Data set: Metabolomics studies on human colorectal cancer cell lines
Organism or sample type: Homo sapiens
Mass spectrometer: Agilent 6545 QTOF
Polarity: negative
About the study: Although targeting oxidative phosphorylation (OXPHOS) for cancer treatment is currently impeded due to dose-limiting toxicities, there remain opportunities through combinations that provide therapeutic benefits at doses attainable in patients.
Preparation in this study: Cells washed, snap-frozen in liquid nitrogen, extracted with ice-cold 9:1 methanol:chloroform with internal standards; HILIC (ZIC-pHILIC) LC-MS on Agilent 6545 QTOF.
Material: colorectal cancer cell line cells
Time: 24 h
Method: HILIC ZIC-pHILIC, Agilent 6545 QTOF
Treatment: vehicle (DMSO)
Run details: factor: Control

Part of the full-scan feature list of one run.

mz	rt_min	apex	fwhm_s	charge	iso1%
174.959	21.34	3.4e3	5	-	-
281.002	21.37	2.1e3	28	-	-
337.925	21.38	2.6e3	4	-	-
120.053	21.39	4.9e3	64	-	-
259.031	21.40	6.0e3	25	-	-
257.926	21.43	2.5e3	14	-	-
78.977	21.44	2.5e3	9	-	-
144.975	21.47	3.3e3	20	-	-
288.948	21.51	2.3e3	13	-	-
188.981	21.52	6.5e3	168	-	-
100.986	21.52	2.9e3	60	-	-
144.991	21.54	2.7e3	147	-	-
156.958	21.54	2.1e3	5	-	-
417.094	21.55	3.2e3	6	-	-
464.762	21.56	2.2e3	46	-	-
174.971	21.57	3.2e3	17	-	-
96.990	21.58	3.9e3	4	-	-
306.097	21.58	2.0e3	45	-	-
234.927	21.66	3.1e3	9	-	-
579.051	21.69	4.9e3	4	-	-
337.926	21.70	2.9e3	13	-	-
231.005	21.73	2.2e3	37	-	-
331.001	21.78	2.3e3	37	-	-
616.981	21.79	3.2e3	18	-	-
120.053	21.81	5.3e3	20	-	-
638.962	21.81	2.9e3	19	1	34
444.995	21.82	2.2e3	34	-	-
139.014	21.82	2.2e3	35	-	-
189.031	21.82	2.1e3	27	-	-
239.158	21.84	2.1e3	30	-	-
601.007	21.86	2.4e3	21	-	-
78.978	21.88	3.5e3	55	-	-
337.925	21.88	2.6e3	9	-	-
394.997	21.88	2.3e3	78	-	-
579.052	21.89	7.0e3	7	-	-
603.985	21.91	2.3e3	10	-	-
257.926	21.93	2.3e3	19	-	-
352.098	21.95	4.1e3	11	-	-
234.941	21.95	2.4e3	7	-	-
283.266	21.95	2.1e3	11	-	-
204.913	21.98	6.4e3	76	-	-
194.922	21.98	3.0e3	9	-	-
255.232	21.98	2.7e3	214	-	-
191.036	21.98	2.7e3	12	-	-
244.905	21.99	3.3e3	82	-	-
156.946	22.04	6.5e3	26	-	-
188.997	22.04	3.6e3	160	-	-
326.850	22.04	3.0e3	66	-	-
494.971	22.05	2.8e3	7	-	-
96.960	22.09	2.4e3	54	-	-
210.972	22.11	3.8e3	32	-	-
88.988	22.13	3.3e3	84	-	-
352.097	22.14	5.4e3	9	1	25
128.021	22.15	2.9e3	79	-	-
241.965	22.15	2.5e3	32	-	-
337.927	22.17	2.4e3	3	-	-
204.930	22.18	2.8e3	99	-	-
210.972	22.19	4.6e3	115	-	-
352.097	22.23	6.1e3	6	-	-
494.968	22.23	3.4e3	81	-	-
122.983	22.23	2.1e3	41	-	-
189.031	22.26	2.9e3	22	-	-
302.927	22.28	2.9e3	63	-	-
257.925	22.29	2.2e3	6	-	-
444.995	22.32	2.4e3	11	-	-
128.035	22.34	2.4e3	51	-	-
310.875	22.35	2.7e3	87	-	-
78.970	22.37	4.1e3	6	-	-
223.170	22.37	2.4e3	101	-	-
281.003	22.37	2.2e3	43	-	-
139.014	22.37	2.1e3	26	-	-
138.955	22.39	2.6e3	5	-	-
115.921	22.41	5.4e3	183	-	-
330.979	22.42	3.9e3	193	-	-
313.952	22.43	2.9e3	30	-	-
263.096	22.45	2.9e3	39	-	-
188.939	22.48	4.7e3	105	-	-
987.009	22.49	2.6e3	178	-	-
294.897	22.49	2.5e3	5	-	-
210.990	22.50	2.6e3	109	-	-
239.158	22.53	2.4e3	37	-	-
560.898	22.53	2.3e3	11	-	-
444.995	22.55	2.1e3	11	-	-
417.095	22.57	7.1e3	14	-	-
196.921	22.57	2.3e3	13	-	-
270.938	22.59	2.6e3	119	-	-
281.107	22.60	2.9e3	43	-	-
320.062	22.63	4.4e3	16	1	23
310.923	22.63	3.1e3	9	-	-
320.082	22.63	2.6e3	11	-	-
293.175	22.64	2.3e3	91	-	-
138.986	22.67	6.0e3	72	-	-
156.947	22.68	8.5e3	43	-	-
352.097	22.68	6.9e3	16	-	-
302.051	22.68	3.2e3	14	-	-
189.033	22.68	2.4e3	52	-	-
100.946	22.68	2.1e3	86	-	-
336.897	22.70	4.2e3	148	-	-
350.868	22.71	2.2e3	51	-	-
337.926	22.71	2.2e3	23	-	-
147.029	22.72	2.2e3	15	-	-
137.951	22.72	2.1e3	122	-	-
311.168	22.72	2.1e3	103	-	-
120.053	22.73	6.0e3	30	-	-
444.995	22.73	2.2e3	3	-	-
139.000	22.75	2.9e3	14	-	-
259.921	22.75	2.1e3	73	-	-
234.940	22.76	3.9e3	14	-	-
294.900	22.76	3.1e3	24	-	-
272.903	22.77	2.8e3	32	-	-
258.940	22.78	4.8e3	99	-	-
231.005	22.80	2.3e3	82	-	-
96.989	22.81	4.9e3	6	-	-
234.924	22.82	6.7e3	60	-	-
294.899	22.82	3.7e3	89	-	-
313.951	22.84	3.8e3	6	-	-
416.088	22.84	3.0e3	154	-	-
233.942	22.85	5.1e3	88	-	-
292.911	22.86	7.1e3	45	-	-
257.924	22.87	2.4e3	34	-	-
144.045	22.89	3.8e3	137	-	-
144.061	22.90	2.2e3	139	-	-
78.977	22.91	2.6e3	9	-	-
199.954	22.91	2.2e3	78	-	-
310.922	22.94	4.0e3	7	-	-
188.052	22.94	2.1e3	133	-	-
234.922	22.97	6.4e3	7	-	-
234.940	22.97	4.0e3	6	-	-
263.098	22.97	2.1e3	5	-	-
189.036	22.98	2.1e3	7	-	-
288.969	22.99	5.1e3	127	-	-
603.985	22.99	2.2e3	3	-	-
366.926	23.01	2.8e3	50	-	-
325.183	23.01	2.1e3	95	-	-
313.951	23.02	3.7e3	29	-	-
352.097	23.03	5.6e3	16	-	-
267.159	23.03	2.3e3	60	-	-
238.978	23.04	3.4e3	212	-	-
313.930	23.05	7.3e3	120	-	-
263.096	23.06	2.5e3	11	-	-
287.973	23.06	2.0e3	25	-	-
191.036	23.07	2.3e3	30	-	-
242.979	23.07	2.2e3	124	-	-
394.997	23.07	2.1e3	6	-	-
214.914	23.08	4.3e3	122	-	-
228.931	23.08	3.1e3	90	-	-
287.953	23.10	3.0e3	97	-	-
137.988	23.10	2.9e3	85	-	-
233.924	23.11	9.2e3	145	-	-
353.078	23.11	3.4e3	102	-	-
293.911	23.12	2.7e3	68	-	-
132.923	23.14	3.1e3	156	-	-
366.925	23.14	2.9e3	57	-	-
370.868	23.14	2.8e3	103	-	-
128.021	23.15	3.1e3	38	-	-
234.940	23.16	3.5e3	14	-	-
154.077	23.17	4.4e3	44	-	-
258.938	23.17	4.0e3	6	-	-
239.158	23.17	2.6e3	20	-	-
120.053	23.19	5.4e3	26	-	-
115.934	23.19	2.9e3	179	-	-
197.975	23.20	2.2e3	40	-	-
274.879	23.21	2.9e3	5	-	-
314.929	23.21	2.3e3	41	-	-
292.911	23.22	8.2e3	81	-	-
156.960	23.22	5.1e3	9	-	-
331.000	23.23	2.3e3	32	-	-
394.997	23.25	2.1e3	14	-	-
391.907	23.28	3.2e3	93	-	-
122.968	23.31	4.8e3	141	-	-
257.925	23.31	2.6e3	24	-	-
188.955	23.33	2.2e3	41	-	-
418.098	23.33	2.2e3	11	-	-
78.978	23.34	3.3e3	31	-	-
293.175	23.34	2.3e3	60	-	-
197.958	23.35	3.8e3	362	-	-
233.039	23.35	2.3e3	10	-	-
89.000	23.35	2.1e3	26	-	-
130.993	23.38	3.0e3	80	-	-
138.941	23.38	2.8e3	75	-	-
234.922	23.39	7.2e3	23	-	-
234.939	23.39	3.5e3	6	-	-
233.942	23.40	4.9e3	49	-	-
310.876	23.40	2.1e3	20	-	-
156.959	23.41	5.3e3	3	-	-
603.987	23.41	2.2e3	9	-	-
156.947	23.42	9.4e3	84	-	-
329.092	23.42	2.1e3	68	-	-
137.936	23.43	4.1e3	111	-	-
257.928	23.43	2.4e3	5	-	-
311.901	23.44	2.2e3	57	-	-
293.890	23.46	4.0e3	93	-	-
310.902	23.48	9.5e3	124	-	-
155.962	23.49	6.9e3	151	-	-
350.865	23.50	2.7e3	20	-	-
189.031	23.50	2.1e3	17	-	-
234.924	23.51	6.5e3	18	-	-
196.921	23.52	3.5e3	16	-	-
313.952	23.53	3.7e3	16	-	-
406.924	23.56	2.2e3	16	-	-
